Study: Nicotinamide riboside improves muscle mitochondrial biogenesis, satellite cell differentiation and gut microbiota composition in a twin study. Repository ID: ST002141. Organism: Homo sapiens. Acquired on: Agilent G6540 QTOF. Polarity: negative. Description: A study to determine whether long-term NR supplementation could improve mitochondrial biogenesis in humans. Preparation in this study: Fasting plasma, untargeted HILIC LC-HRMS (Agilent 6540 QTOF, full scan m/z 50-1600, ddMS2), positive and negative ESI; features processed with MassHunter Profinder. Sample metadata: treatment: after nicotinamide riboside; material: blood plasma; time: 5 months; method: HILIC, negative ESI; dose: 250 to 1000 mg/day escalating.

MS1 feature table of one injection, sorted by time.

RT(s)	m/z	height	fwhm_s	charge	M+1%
668	176.998	9.1e2	10	-	-
668	278.991	8.8e2	4	-	-
669	472.998	1.2e3	4	-	-
669	576.999	1.2e3	31	-	-
669	695.002	1.2e3	39	-	-
669	470.998	1.2e3	8	-	-
669	686.998	1.0e3	12	-	-
669	593.003	9.9e2	4	-	-
669	873.004	9.1e2	46	-	-
669	865.006	8.5e2	18	-	-
669	739.006	8.4e2	29	-	-
669	939.008	8.3e2	23	-	-
669	724.995	8.1e2	6	-	-
669	322.993	1.2e3	15	-	-
669	555.004	1.2e3	8	-	-
669	839.011	1.1e3	8	-	-
669	669.001	1.1e3	28	-	-
669	761.003	1.0e3	36	-	-
669	685.000	1.0e3	28	-	-
669	792.998	9.4e2	15	-	-
669	260.997	8.6e2	19	-	-
670	631.000	1.2e3	35	-	-
670	412.993	1.1e3	43	-	-
670	256.989	1.1e3	7	-	-
670	476.991	1.1e3	7	-	-
670	591.001	1.1e3	4	-	-
670	310.994	8.0e2	7	-	-
670	527.000	1.1e3	11	-	-
670	292.988	1.0e3	11	-	-
670	304.997	9.9e2	21	-	-
670	759.006	9.9e2	20	-	-
670	915.010	8.7e2	21	-	-
671	426.991	1.2e3	29	-	-
671	492.999	1.2e3	35	-	-
671	528.998	1.2e3	31	-	-
671	398.991	1.1e3	8	-	-
671	574.997	1.1e3	13	-	-
671	340.996	1.1e3	21	-	-
671	738.998	1.1e3	6	-	-
671	247.000	1.0e3	18	-	-
671	829.008	9.5e2	24	-	-
671	809.003	8.7e2	6	-	-
672	579.000	1.2e3	25	-	-
672	666.998	1.2e3	20	-	-
672	466.995	1.1e3	16	-	-
672	795.003	1.1e3	29	-	-
672	937.006	9.0e2	23	-	-
672	743.003	8.9e2	31	-	-
672	835.008	8.3e2	24	-	-
672	714.997	1.1e3	12	-	-
672	653.006	1.1e3	12	-	-
672	240.991	1.1e3	25	-	-
672	859.010	9.5e2	7	-	-
672	513.002	9.3e2	6	-	-
672	871.003	8.1e2	11	-	-
673	348.995	1.3e3	23	-	-
673	392.990	1.2e3	38	-	-
673	526.992	1.2e3	10	-	-
673	354.992	1.2e3	26	-	-
673	352.998	1.1e3	4	-	-
673	819.002	9.4e2	19	-	-
673	705.004	9.3e2	4	-	-
673	853.005	9.2e2	34	-	-
673	372.998	1.3e3	26	-	-
673	488.994	1.2e3	29	-	-
673	544.990	1.1e3	7	-	-
673	601.003	1.1e3	6	-	-
673	364.992	9.2e2	4	-	-
673	278.994	9.1e2	4	-	-
673	825.008	9.0e2	18	-	-
673	933.008	8.8e2	30	-	-
673	1005.005	8.6e2	31	-	-
673	847.008	8.3e2	9	-	-
674	334.994	1.2e3	14	-	-
674	390.994	1.2e3	5	-	-
674	594.996	1.2e3	32	-	-
674	701.002	1.1e3	26	-	-
674	831.005	1.1e3	35	-	-
674	733.004	1.1e3	31	-	-
674	765.010	9.4e2	10	-	-
674	763.003	9.2e2	26	-	-
674	254.989	8.4e2	15	-	-
674	1033.010	8.3e2	32	-	-
674	329.001	8.1e2	10	-	-
674	815.017	8.1e2	12	-	-
675	442.995	1.2e3	14	-	-
675	518.996	1.2e3	35	-	-
675	727.003	1.1e3	32	-	-
675	736.996	1.1e3	4	-	-
675	627.002	9.7e2	20	-	-
675	779.003	9.6e2	29	-	-
675	330.988	9.1e2	6	-	-
675	899.010	8.6e2	13	-	-
675	833.006	8.6e2	29	-	-
675	843.003	8.1e2	7	-	-
675	494.992	1.2e3	23	-	-
675	786.999	1.0e3	17	-	-
675	248.997	9.4e2	10	-	-
675	282.995	8.2e2	6	-	-
676	486.997	1.2e3	28	-	-
676	638.998	1.2e3	54	-	-
676	456.999	1.0e3	9	-	-
676	767.002	1.0e3	39	-	-
676	530.994	1.0e3	4	-	-
676	430.987	9.2e2	3	-	-
677	298.995	1.3e3	83	-	-
677	282.999	1.1e3	33	-	-
677	744.998	1.1e3	24	-	-
677	722.999	1.1e3	35	-	-
677	569.006	1.0e3	6	-	-
677	643.009	1.0e3	5	-	-
677	771.004	9.5e2	12	-	-
677	365.001	9.3e2	6	-	-
677	685.009	8.8e2	12	-	-
677	889.006	8.0e2	33	-	-
677	677.001	1.3e3	54	-	-
677	644.998	1.2e3	35	-	-
677	302.989	1.2e3	11	-	-
677	590.993	1.2e3	6	-	-
677	681.005	1.1e3	4	-	-
677	804.992	8.9e2	7	-	-
677	190.994	8.4e2	15	-	-
678	192.990	1.2e3	17	-	-
678	757.003	1.1e3	81	-	-
678	777.005	9.0e2	26	-	-
678	310.996	8.5e2	4	-	-
678	613.000	1.1e3	26	-	-
678	855.006	1.0e3	43	-	-
678	927.008	9.5e2	35	-	-
678	827.007	9.3e2	12	-	-
678	1015.008	8.7e2	10	-	-
678	965.009	8.5e2	42	-	-
679	629.001	1.3e3	44	-	-
679	312.992	1.2e3	28	-	-
679	468.998	1.1e3	6	-	-
679	731.005	1.1e3	18	-	-
679	246.982	9.2e2	7	-	-
679	778.997	9.2e2	4	-	-
679	280.984	8.9e2	8	-	-
679	835.002	8.6e2	7	-	-
680	256.990	1.2e3	7	-	-
680	603.000	1.1e3	35	-	-
680	388.998	1.1e3	3	-	-
680	751.003	1.0e3	26	-	-
680	436.989	1.0e3	6	-	-
680	352.991	9.8e2	15	-	-
680	444.986	9.3e2	7	-	-
680	863.008	8.8e2	10	-	-
680	828.998	8.1e2	4	-	-
680	502.999	1.2e3	22	-	-
680	341.001	1.1e3	5	-	-
680	671.000	1.1e3	20	-	-
681	551.002	1.2e3	6	-	-
681	560.999	1.2e3	62	-	-
681	788.993	1.1e3	6	-	-
681	582.994	1.1e3	6	-	-
681	672.997	1.0e3	20	-	-
681	943.009	9.3e2	66	-	-
681	378.994	1.3e3	24	-	-
681	398.995	1.2e3	11	-	-
681	687.005	1.1e3	20	-	-
681	829.010	1.1e3	8	-	-
681	278.992	9.3e2	4	-	-
681	310.992	9.2e2	2	-	-
682	438.992	1.3e3	6	-	-
682	418.994	1.2e3	11	-	-
682	620.997	1.2e3	54	-	-
682	574.999	1.1e3	24	-	-
682	849.007	1.1e3	40	-	-
682	288.998	1.0e3	12	-	-
682	330.993	1.0e3	16	-	-
682	839.005	9.4e2	19	-	-
682	878.999	9.0e2	26	-	-
682	961.008	8.3e2	29	-	-
683	546.996	1.2e3	15	-	-
683	460.995	1.2e3	39	-	-
683	725.004	1.2e3	35	-	-
683	721.004	1.1e3	34	-	-
683	589.000	1.1e3	39	-	-
683	584.996	1.0e3	3	-	-
683	837.007	8.3e2	15	-	-
683	454.991	1.2e3	6	-	-
683	640.997	1.1e3	40	-	-
683	568.996	1.1e3	11	-	-
683	274.994	1.1e3	5	-	-
683	917.008	1.0e3	61	-	-
683	865.005	9.1e2	23	-	-
683	793.001	8.3e2	5	-	-
683	288.993	8.1e2	6	-	-
684	442.994	1.2e3	9	-	-
684	719.003	1.2e3	31	-	-
684	496.991	1.1e3	6	-	-
684	797.004	9.1e2	9	-	-
684	266.991	9.0e2	11	-	-
684	402.996	1.2e3	18	-	-
684	380.998	1.1e3	13	-	-
684	833.007	1.1e3	23	-	-
684	608.995	1.0e3	13	-	-
684	742.999	1.0e3	6	-	-
684	861.008	9.8e2	45	-	-
684	863.001	8.8e2	7	-	-
684	851.000	8.8e2	13	-	-
684	805.007	8.4e2	20	-	-
685	655.001	1.2e3	60	-	-
685	590.999	1.1e3	10	-	-
685	588.992	9.5e2	7	-	-
685	823.003	8.7e2	23	-	-
685	899.011	8.5e2	13	-	-
686	368.987	1.2e3	4	-	-
686	749.003	1.2e3	75	-	-
686	446.994	1.2e3	7	-	-
686	807.005	1.0e3	38	-	-
686	718.997	9.5e2	4	-	-
686	310.993	8.9e2	20	-	-
686	566.995	1.2e3	12	-	-
686	821.004	9.9e2	23	-	-
686	911.008	9.7e2	45	-	-
686	748.994	8.5e2	6	-	-
687	737.003	1.2e3	29	-	-
687	592.998	1.2e3	45	-	-
687	236.985	1.2e3	3	-	-
687	703.000	1.1e3	9	-	-
687	751.004	1.1e3	31	-	-
687	795.001	1.0e3	21	-	-
687	574.994	9.7e2	5	-	-
687	785.003	9.2e2	44	-	-
687	291.001	8.6e2	7	-	-
687	304.993	8.2e2	9	-	-
687	937.011	8.2e2	28	-	-
688	619.000	1.2e3	49	-	-
688	489.000	1.2e3	14	-	-
688	258.999	1.2e3	55	-	-
688	845.005	1.1e3	22	-	-
688	633.006	1.1e3	14	-	-
688	626.998	9.5e2	9	-	-
688	893.003	9.1e2	19	-	-
688	891.006	8.7e2	14	-	-
688	666.999	1.3e3	34	-	-
688	587.000	1.2e3	17	-	-
688	647.000	1.2e3	45	-	-
688	657.000	1.2e3	22	-	-
688	599.002	1.2e3	9	-	-
688	801.004	1.1e3	29	-	-
688	625.005	1.0e3	5	-	-
688	799.003	1.0e3	18	-	-
688	769.001	9.9e2	13	-	-
688	989.012	8.9e2	12	-	-
688	991.012	8.2e2	24	-	-
688	959.010	8.1e2	32	-	-
689	699.000	1.2e3	74	-	-
689	366.993	1.2e3	23	-	-
689	811.003	1.1e3	49	-	-
689	897.004	9.4e2	38	-	-
689	789.005	9.1e2	17	-	-
689	939.005	8.8e2	31	-	-
689	242.988	8.1e2	32	-	-
689	478.995	1.3e3	34	-	-
689	661.003	1.2e3	61	-	-
689	669.004	1.2e3	40	-	-
689	733.013	1.1e3	6	-	-
689	1043.009	8.9e2	25	-	-
689	1071.005	8.8e2	6	-	-
689	290.994	8.5e2	4	-	-
689	690.990	8.2e2	6	-	-
690	675.000	1.2e3	57	-	-
690	372.992	1.2e3	15	-	-
690	684.999	1.1e3	10	-	-
690	320.998	1.0e3	6	-	-
690	837.003	8.9e2	18	-	-
691	566.999	1.3e3	34	-	-
691	274.990	1.2e3	7	-	-
691	681.005	1.2e3	14	-	-
691	875.007	1.0e3	21	-	-
691	869.003	8.0e2	15	-	-
691	280.985	1.2e3	20	-	-
691	793.009	1.1e3	45	-	-
691	706.999	1.1e3	23	-	-
691	909.014	9.8e2	17	-	-
691	731.011	9.6e2	7	-	-
691	955.006	8.7e2	32	-	-
691	278.989	8.7e2	12	-	-
691	903.001	8.0e2	4	-	-
692	448.997	1.3e3	25	-	-
692	527.002	1.2e3	12	-	-
692	632.999	1.1e3	46	-	-
692	590.996	1.0e3	19	-	-
692	477.000	1.0e3	8	-	-
692	915.004	9.1e2	18	-	-
692	835.005	9.0e2	15	1	59
692	1021.003	8.3e2	9	-	-
692	404.997	1.2e3	33	-	-
692	507.001	1.1e3	7	-	-
692	629.006	9.8e2	4	-	-
692	528.993	8.5e2	2	-	-
692	334.995	8.2e2	7	-	-
693	594.999	1.2e3	42	-	-
693	715.004	1.1e3	23	-	-
693	779.007	1.0e3	10	-	-
693	766.995	9.6e2	7	-	-
693	839.014	8.6e2	6	-	-
693	797.007	8.2e2	4	-	-
694	492.997	1.1e3	37	-	-
694	867.006	1.1e3	61	-	-
694	717.000	9.6e2	54	-	-
694	761.007	9.3e2	12	-	-
694	280.990	8.5e2	6	-	-
694	877.003	8.0e2	18	-	-
694	302.989	1.2e3	9	-	-
694	380.993	1.1e3	5	-	-
694	809.004	1.0e3	46	-	-
694	324.998	8.8e2	5	-	-
694	721.005	8.5e2	5	-	-
695	292.992	1.1e3	7	-	-
695	673.000	1.0e3	12	-	-
695	288.997	1.0e3	13	-	-
695	641.006	9.4e2	10	-	-
695	777.009	9.3e2	28	-	-
695	200.998	9.2e2	4	-	-
695	907.008	8.8e2	65	-	-
695	246.983	8.1e2	9	-	-
695	639.005	1.1e3	6	-	-
695	811.008	1.1e3	10	-	-
695	827.006	1.1e3	23	-	-
695	316.993	9.7e2	4	-	-
695	935.007	8.7e2	34	-	-
695	290.988	8.5e2	6	-	-
696	458.999	1.2e3	6	-	-
696	394.986	1.2e3	6	-	-
696	362.995	1.2e3	42	-	-
696	468.999	1.2e3	11	-	-
696	763.003	1.1e3	26	-	-
696	509.000	1.1e3	9	-	-
696	613.008	1.0e3	10	-	-
696	426.998	1.0e3	2	-	-
696	737.005	1.0e3	13	-	-
696	733.002	9.6e2	9	1	61
697	683.000	1.1e3	32	-	-
697	871.011	9.8e2	43	-	-
697	881.005	9.2e2	25	-	-
697	310.998	9.0e2	6	-	-
697	705.004	1.1e3	27	-	-
697	829.006	1.0e3	21	-	-
697	621.003	9.6e2	7	-	-
697	659.007	9.1e2	7	-	-
698	851.006	1.0e3	25	-	-
698	823.001	9.9e2	11	-	-
698	624.998	9.7e2	23	-	-
699	512.998	1.3e3	63	-	-
699	689.000	1.2e3	72	-	-
699	745.007	1.1e3	20	-	-
699	863.007	1.1e3	40	-	-
699	729.001	1.1e3	28	-	-
699	402.994	1.0e3	3	-	-
699	652.997	9.2e2	6	-	-
699	252.990	8.3e2	9	-	-
699	302.993	1.2e3	7	-	-
699	577.000	1.1e3	19	-	-
699	759.005	1.0e3	53	-	-
699	921.012	8.0e2	13	-	-
700	492.990	1.2e3	7	-	-
700	629.000	1.1e3	9	-	-
700	765.002	1.1e3	20	-	-
700	713.010	1.0e3	6	-	-
700	631.002	1.0e3	10	-	-
700	722.999	8.9e2	7	-	-
700	569.002	1.2e3	13	-	-
700	542.997	1.1e3	32	-	-
700	644.999	1.1e3	12	-	-
700	556.995	1.1e3	25	-	-
700	476.991	9.6e2	9	-	-
700	1011.015	8.4e2	10	-	-
700	182.990	8.0e2	8	-	-
701	505.001	1.3e3	5	-	-
701	292.988	1.1e3	25	-	-
701	799.006	1.1e3	7	-	-
701	879.005	8.5e2	26	-	-
702	498.997	1.2e3	37	-	-
702	744.999	1.1e3	6	-	-
702	643.002	1.1e3	31	-	-
702	743.003	9.9e2	47	-	-
702	119.036	9.6e2	13	-	-
702	671.003	1.1e3	30	-	-
702	547.002	1.1e3	24	-	-
702	853.007	9.2e2	15	-	-
702	736.996	8.6e2	10	-	-
702	923.008	8.3e2	24	-	-
703	296.996	1.3e3	12	-	-
703	710.999	1.1e3	9	-	-
703	933.009	1.1e3	42	-	-
703	544.994	1.1e3	9	-	-
703	760.999	1.1e3	17	1	42
703	843.004	1.0e3	39	-	-
703	725.004	1.0e3	20	-	-
703	404.995	1.2e3	9	-	-
703	366.997	1.2e3	13	-	-
703	681.002	1.1e3	7	-	-
703	539.002	1.1e3	4	-	-
703	769.007	1.0e3	20	-	-
703	639.001	1.0e3	10	-	-
703	776.996	9.8e2	6	-	-
